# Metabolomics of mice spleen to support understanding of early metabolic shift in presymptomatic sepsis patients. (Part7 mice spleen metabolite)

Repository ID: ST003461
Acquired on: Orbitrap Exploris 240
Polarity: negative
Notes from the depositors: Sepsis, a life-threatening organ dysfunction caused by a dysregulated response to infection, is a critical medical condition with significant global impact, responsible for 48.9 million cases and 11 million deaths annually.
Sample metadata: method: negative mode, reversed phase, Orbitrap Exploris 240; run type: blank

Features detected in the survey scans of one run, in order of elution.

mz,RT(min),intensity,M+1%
301.932,7.27,5.9e4,-
212.921,7.27,3.1e4,-
289.906,7.27,3.1e4,-
200.859,7.27,2.6e4,-
311.962,7.28,7.0e4,-
299.096,7.28,6.9e4,-
125.097,7.28,5.6e4,-
176.906,7.28,3.0e4,-
608.735,7.28,2.9e4,-
321.991,7.29,8.0e4,-
102.934,7.29,5.6e4,-
690.694,7.29,2.7e4,-
143.932,7.29,2.5e4,-
88.933,7.29,2.3e4,-
152.978,7.30,4.8e4,-
230.986,7.30,4.1e4,-
179.903,7.30,3.3e4,-
203.074,7.30,2.8e4,-
278.890,7.30,2.7e4,-
223.901,7.31,7.8e4,-
330.827,7.31,3.6e4,-
305.861,7.31,3.0e4,-
552.724,7.31,2.8e4,-
477.779,7.31,2.5e4,-
114.949,7.31,2.3e4,-
168.875,7.31,2.1e4,-
178.911,7.31,2.1e4,-
340.019,7.33,8.7e4,-
362.031,7.33,8.3e4,-
329.991,7.33,6.5e4,-
352.002,7.33,3.3e4,-
616.769,7.33,2.6e4,-
121.913,7.33,2.5e4,-
403.850,7.33,2.1e4,-
558.716,7.34,2.3e4,-
532.789,7.35,2.3e4,-
134.915,7.36,2.7e4,-
660.824,7.36,2.2e4,-
119.033,7.37,2.5e4,-
336.187,7.38,7.0e4,-
288.937,7.38,2.3e4,-
357.196,7.39,8.4e4,-
219.951,7.39,4.4e4,-
84.991,7.39,2.7e4,-
790.696,7.39,2.3e4,-
193.951,7.39,2.2e4,-
202.929,7.39,2.2e4,-
129.056,7.40,3.1e4,-
480.774,7.40,2.6e4,-
687.755,7.40,2.5e4,-
672.781,7.40,2.4e4,-
185.082,7.41,5.4e4,-
305.910,7.42,2.3e4,-
174.951,7.44,3.7e4,-
165.894,7.44,2.7e4,-
163.978,7.44,2.2e4,-
111.020,7.44,2.1e4,-
219.951,7.45,4.0e4,-
466.796,7.45,3.1e4,-
439.837,7.45,2.2e4,-
106.944,7.45,2.2e4,-
290.890,7.45,2.2e4,-
481.793,7.45,2.2e4,-
313.112,7.46,3.0e4,-
408.843,7.46,2.3e4,-
492.795,7.47,2.3e4,-
203.074,7.48,2.4e4,-
483.792,7.48,2.2e4,-
749.692,7.48,2.2e4,-
793.691,7.49,2.8e4,-
263.866,7.51,2.7e4,-
126.874,7.51,2.5e4,-
744.784,7.52,3.1e4,-
488.779,7.52,2.5e4,-
161.046,7.52,2.2e4,-
588.821,7.52,2.1e4,-
525.772,7.52,2.1e4,-
185.118,7.53,6.6e4,-
384.861,7.55,7.5e4,-
144.962,7.55,6.2e4,-
188.951,7.56,8.3e4,-
190.949,7.56,6.9e4,-
294.065,7.56,5.0e4,-
371.849,7.56,3.0e4,-
392.894,7.56,2.9e4,-
105.017,7.56,2.4e4,-
318.872,7.57,3.3e4,-
348.839,7.57,2.6e4,-
475.780,7.57,2.2e4,-
417.213,7.58,4.2e4,-
522.776,7.58,2.3e4,-
141.936,7.58,2.2e4,-
152.035,7.59,7.8e4,-
616.768,7.59,2.7e4,-
778.711,7.59,2.4e4,-
320.834,7.59,2.3e4,-
102.934,7.61,6.1e4,-
439.837,7.62,2.4e4,-
442.167,7.62,2.2e4,-
87.925,7.63,2.4e4,-
679.705,7.63,2.4e4,-
576.862,7.63,2.3e4,-
666.841,7.63,2.2e4,-
129.976,7.64,9.5e4,-
221.082,7.64,4.4e4,-
102.934,7.66,8.3e4,-
452.849,7.66,3.3e4,-
672.780,7.66,2.9e4,-
539.825,7.66,2.8e4,-
678.797,7.66,2.7e4,-
410.864,7.66,2.4e4,-
621.766,7.66,2.4e4,-
511.818,7.67,3.0e4,-
591.762,7.67,2.6e4,-
290.890,7.67,2.5e4,-
199.851,7.67,2.3e4,-
388.890,7.67,2.1e4,-
147.947,7.68,5.7e4,-
413.192,7.68,4.6e4,-
142.929,7.68,2.6e4,-
266.919,7.68,2.2e4,-
131.935,7.68,2.1e4,-
86.947,7.69,3.1e4,-
159.947,7.69,2.8e4,-
143.914,7.69,2.8e4,-
325.148,7.69,2.3e4,-
329.085,7.70,8.1e4,-
101.981,7.71,6.0e4,-
186.934,7.71,3.6e4,-
130.984,7.71,2.9e4,-
147.939,7.71,2.7e4,-
121.913,7.71,2.5e4,-
377.070,7.72,9.4e4,-
173.118,7.72,6.5e4,-
147.942,7.72,3.6e4,-
334.907,7.72,3.0e4,-
305.860,7.72,2.8e4,-
312.172,7.72,2.8e4,-
263.866,7.72,2.6e4,-
265.148,7.72,2.4e4,-
477.779,7.73,3.4e4,-
203.074,7.73,2.5e4,-
598.779,7.74,2.9e4,-
480.775,7.74,2.2e4,-
114.949,7.75,3.0e4,-
336.846,7.75,2.2e4,-
219.951,7.77,6.9e4,-
284.878,7.77,4.7e4,-
201.867,7.77,4.0e4,-
131.944,7.77,3.6e4,-
327.164,7.77,3.4e4,-
121.923,7.77,3.0e4,-
306.908,7.77,2.6e4,-
112.989,7.78,4.2e4,-
538.826,7.78,3.5e4,-
403.849,7.78,2.7e4,-
355.849,7.78,2.6e4,-
302.874,7.78,2.5e4,-
156.895,7.79,2.7e4,-
411.881,7.80,6.0e4,-
690.750,7.80,3.8e4,-
327.906,7.80,3.0e4,-
464.880,7.80,2.8e4,-
388.890,7.80,2.5e4,-
256.921,7.81,4.4e4,-
398.887,7.81,4.3e4,-
223.951,7.81,2.7e4,-
556.792,7.81,2.5e4,-
124.891,7.81,2.1e4,-
517.780,7.82,3.5e4,-
582.881,7.82,3.2e4,-
176.949,7.82,2.9e4,-
602.765,7.82,2.9e4,-
573.789,7.82,2.7e4,-
666.841,7.82,2.5e4,-
626.705,7.82,2.2e4,-
381.987,7.83,8.2e4,-
386.860,7.83,4.1e4,-
270.971,7.83,3.5e4,-
397.138,7.83,3.4e4,-
102.957,7.83,2.7e4,-
330.886,7.83,2.6e4,-
187.889,7.83,2.6e4,-
141.868,7.83,2.5e4,-
288.936,7.83,2.3e4,-
522.775,7.83,2.2e4,-
657.749,7.84,3.9e4,-
224.909,7.84,3.3e4,-
142.929,7.84,3.2e4,-
385.163,7.84,2.9e4,-
330.827,7.84,2.7e4,-
488.808,7.84,2.5e4,-
165.894,7.84,2.4e4,-
223.901,7.85,8.3e4,-
198.932,7.85,5.0e4,-
171.947,7.85,4.4e4,-
212.921,7.85,4.1e4,-
312.836,7.85,3.4e4,-
89.941,7.85,3.3e4,-
672.780,7.85,3.3e4,-
412.851,7.85,2.7e4,-
202.929,7.85,2.6e4,-
692.741,7.85,2.4e4,-
550.800,7.85,2.3e4,-
601.762,7.86,7.4e4,-
175.962,7.86,6.4e4,-
515.823,7.86,3.6e4,-
126.905,7.86,2.8e4,-
162.933,7.86,2.7e4,-
406.862,7.86,2.6e4,-
297.925,7.88,5.4e4,-
616.769,7.88,3.9e4,-
520.910,7.88,3.1e4,-
394.818,7.88,3.1e4,-
483.792,7.88,2.9e4,-
474.192,7.88,2.6e4,-
355.850,7.88,2.5e4,-
439.889,7.89,6.1e4,-
160.893,7.89,4.1e4,-
793.691,7.89,3.7e4,-
119.033,7.89,3.7e4,-
598.779,7.89,3.1e4,-
407.879,7.89,2.9e4,-
214.880,7.89,2.7e4,-
136.906,7.89,2.3e4,-
315.181,7.90,9.1e4,-
530.867,7.90,6.9e4,-
235.858,7.90,6.9e4,-
622.707,7.90,6.0e4,-
754.740,7.90,5.8e4,-
619.767,7.90,4.9e4,-
294.954,7.90,4.6e4,-
756.740,7.90,4.0e4,-
312.172,7.90,3.4e4,-
136.984,7.90,3.4e4,-
214.926,7.90,3.1e4,-
402.851,7.90,2.5e4,-
610.810,7.91,6.2e4,-
358.841,7.91,5.2e4,-
390.872,7.91,3.1e4,-
285.853,7.91,2.2e4,-
102.933,7.92,7.5e4,-
250.884,7.92,4.6e4,-
617.768,7.92,4.1e4,-
343.893,7.92,3.6e4,-
611.718,7.92,3.5e4,-
132.923,7.92,3.4e4,-
768.691,7.92,3.3e4,-
539.825,7.92,3.1e4,-
203.074,7.92,2.9e4,-
538.801,7.92,2.3e4,-
418.846,7.92,2.1e4,-
256.868,7.93,3.6e4,-
188.888,7.93,3.2e4,-
860.677,7.93,2.8e4,-
219.950,7.94,9.3e4,-
747.692,7.94,5.2e4,-
178.911,7.94,4.6e4,-
209.919,7.94,4.3e4,-
163.978,7.94,4.1e4,-
608.735,7.94,3.2e4,-
451.808,7.94,3.1e4,-
594.838,7.94,3.0e4,-
147.942,7.94,3.0e4,-
403.850,7.94,2.8e4,-
305.910,7.94,2.4e4,-
215.862,7.94,2.3e4,-
190.934,7.95,6.5e4,-
216.870,7.95,3.9e4,-
316.875,7.96,8.6e4,-
223.134,7.96,8.6e4,-
688.752,7.96,6.8e4,-
414.851,7.96,3.5e4,-
176.949,7.96,2.8e4,-
236.879,7.96,2.3e4,-
180.067,7.97,7.9e4,-
362.941,7.97,5.9e4,-
484.834,7.97,5.0e4,-
678.797,7.97,3.6e4,-
270.971,7.97,3.3e4,-
152.978,7.97,2.7e4,-
582.881,7.97,2.7e4,-
261.900,7.97,2.5e4,-
328.891,7.97,2.4e4,-
195.854,7.97,2.1e4,-
102.934,7.98,6.9e4,-
237.873,7.98,5.2e4,-
562.778,7.98,3.6e4,-
766.695,7.98,3.6e4,-
630.764,7.98,3.2e4,-
306.908,7.98,2.9e4,-
468.815,7.98,2.3e4,-
532.789,7.98,2.3e4,-
435.206,8.00,8.3e4,-
131.944,8.00,4.1e4,-
744.784,8.00,3.2e4,-
394.818,8.00,2.9e4,-
114.949,8.01,3.5e4,-
187.873,8.01,3.2e4,-
690.694,8.01,3.0e4,-
388.890,8.01,2.6e4,-
179.903,8.01,2.4e4,-
212.911,8.02,8.7e4,-
226.900,8.02,7.7e4,-
183.856,8.02,7.2e4,-
83.931,8.02,5.2e4,-
174.926,8.02,5.0e4,-
385.163,8.02,4.4e4,-
203.074,8.02,3.5e4,-
218.952,8.02,2.9e4,-
320.834,8.02,2.9e4,-
494.815,8.02,2.9e4,-
124.891,8.02,2.6e4,-
131.935,8.02,2.6e4,-
573.789,8.02,2.5e4,-
130.940,8.02,2.5e4,-
357.922,8.03,3.2e4,-
271.874,8.03,2.9e4,-
686.752,8.04,9.1e4,-
276.874,8.04,5.0e4,-
538.826,8.04,3.3e4,-
194.082,8.05,8.4e4,-
478.777,8.05,5.2e4,-
156.895,8.05,2.9e4,-
679.705,8.05,2.9e4,-
480.774,8.05,2.7e4,-
404.954,8.05,2.4e4,-
202.929,8.06,3.5e4,-
159.009,8.06,3.0e4,-
215.876,8.06,2.5e4,-
486.786,8.07,5.1e4,-
544.819,8.07,4.8e4,-
178.904,8.07,4.1e4,-
324.908,8.07,3.7e4,-
141.936,8.07,3.6e4,-
407.879,8.07,2.9e4,-
261.881,8.08,2.6e4,-
464.880,8.09,3.4e4,-
386.859,8.09,3.4e4,-
184.890,8.09,3.0e4,-
336.007,8.11,6.6e4,-
534.781,8.11,5.9e4,-
480.811,8.11,3.9e4,-
380.922,8.11,3.8e4,-
263.866,8.11,3.1e4,-
348.839,8.11,2.8e4,-
550.799,8.11,2.7e4,-
740.767,8.11,2.7e4,-
195.904,8.11,2.5e4,-
557.813,8.11,2.3e4,-
102.934,8.12,8.0e4,-
394.085,8.12,7.9e4,-
212.921,8.12,4.4e4,-
376.065,8.12,4.3e4,-
274.960,8.12,2.9e4,-
126.905,8.12,2.5e4,-
219.950,8.13,8.7e4,-
223.901,8.13,8.6e4,-
402.867,8.13,3.4e4,-
355.849,8.13,3.3e4,-
411.305,8.14,9.1e4,-
271.929,8.14,7.9e4,-
556.764,8.14,5.9e4,-
310.857,8.14,5.4e4,-
457.311,8.14,5.3e4,-
171.886,8.14,4.4e4,-
556.817,8.14,4.1e4,-
330.899,8.14,4.1e4,-
228.897,8.14,3.0e4,-
100.953,8.14,2.6e4,-
223.951,8.14,2.5e4,-
462.805,8.15,9.3e4,-
470.838,8.15,7.7e4,-
464.803,8.15,4.4e4,-
488.808,8.15,3.3e4,-
240.855,8.15,3.1e4,-
483.792,8.15,3.0e4,-
589.762,8.16,6.1e4,-
622.761,8.16,5.9e4,-
172.909,8.16,4.6e4,-
738.767,8.16,4.2e4,-
458.862,8.16,4.2e4,-
338.873,8.16,4.1e4,-
121.923,8.16,3.8e4,-
136.984,8.16,3.1e4,-
131.944,8.16,2.8e4,-
130.940,8.16,2.2e4,-
498.785,8.17,3.9e4,-
204.897,8.17,3.8e4,-
630.765,8.17,3.1e4,-
218.952,8.17,3.0e4,-
526.851,8.18,5.5e4,-
87.925,8.18,4.6e4,-
397.138,8.18,4.4e4,-
89.941,8.18,2.9e4,-
188.888,8.18,2.9e4,-
328.891,8.18,2.8e4,-
128.871,8.18,2.7e4,-
480.838,8.18,2.2e4,-
129.933,8.18,2.2e4,-
